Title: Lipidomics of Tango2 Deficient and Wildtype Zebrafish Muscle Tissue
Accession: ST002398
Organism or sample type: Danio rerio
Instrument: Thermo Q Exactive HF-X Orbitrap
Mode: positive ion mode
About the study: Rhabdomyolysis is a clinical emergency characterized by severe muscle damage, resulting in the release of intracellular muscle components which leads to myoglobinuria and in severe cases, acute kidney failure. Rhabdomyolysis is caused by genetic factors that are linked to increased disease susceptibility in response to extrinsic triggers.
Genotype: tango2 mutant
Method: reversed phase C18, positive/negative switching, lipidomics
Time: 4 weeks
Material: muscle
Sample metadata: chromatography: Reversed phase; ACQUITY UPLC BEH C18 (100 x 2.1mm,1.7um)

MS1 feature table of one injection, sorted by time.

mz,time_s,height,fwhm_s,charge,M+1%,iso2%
485.3589,66,1.0e7,7,1,31,-
243.1830,66,3.2e6,6,-,-,-
236.1495,67,9.6e6,5,-,-,-
585.3754,67,7.6e6,7,1,32,-
316.2121,68,9.5e6,11,-,-,-
202.1804,68,9.5e6,5,-,-,-
302.1965,68,4.8e6,8,-,-,-
218.9024,68,1.6e6,10,-,-,-
417.3367,70,1.7e7,9,1,30,-
399.3262,70,1.3e7,8,1,28,-
475.3402,70,1.1e7,7,-,-,-
291.0702,70,5.2e6,5,-,-,-
204.1233,70,4.9e6,19,-,-,-
550.3418,70,4.8e6,5,-,-,-
477.2309,70,4.8e6,8,-,-,-
489.2312,70,4.7e6,7,-,-,-
551.2680,70,4.2e6,5,-,-,-
533.2576,70,3.7e6,8,-,-,-
236.0781,70,3.7e6,7,-,-,-
471.2205,70,3.5e6,8,-,-,-
357.1517,70,3.5e6,10,-,-,-
563.2685,70,3.4e6,5,-,-,-
258.1103,70,3.4e6,18,-,-,-
545.2579,70,3.3e6,5,-,-,-
589.2843,70,3.3e6,5,-,-,-
573.2895,70,3.1e6,8,-,-,-
535.2734,70,3.1e6,7,-,-,-
431.1890,70,3.0e6,5,-,-,-
419.1888,70,3.0e6,5,-,-,-
529.2629,70,3.0e6,8,-,-,-
261.0883,70,2.9e6,5,-,-,-
547.2735,70,2.9e6,5,-,-,-
591.3002,70,2.7e6,7,-,-,-
629.3163,70,2.6e6,7,-,-,-
575.3049,70,2.4e6,7,-,-,-
487.2155,70,2.4e6,5,-,-,-
218.1389,70,2.3e6,15,-,-,-
501.2310,70,2.2e6,5,-,-,-
470.3847,70,2.2e6,8,-,-,-
371.1681,70,2.2e6,8,-,-,-
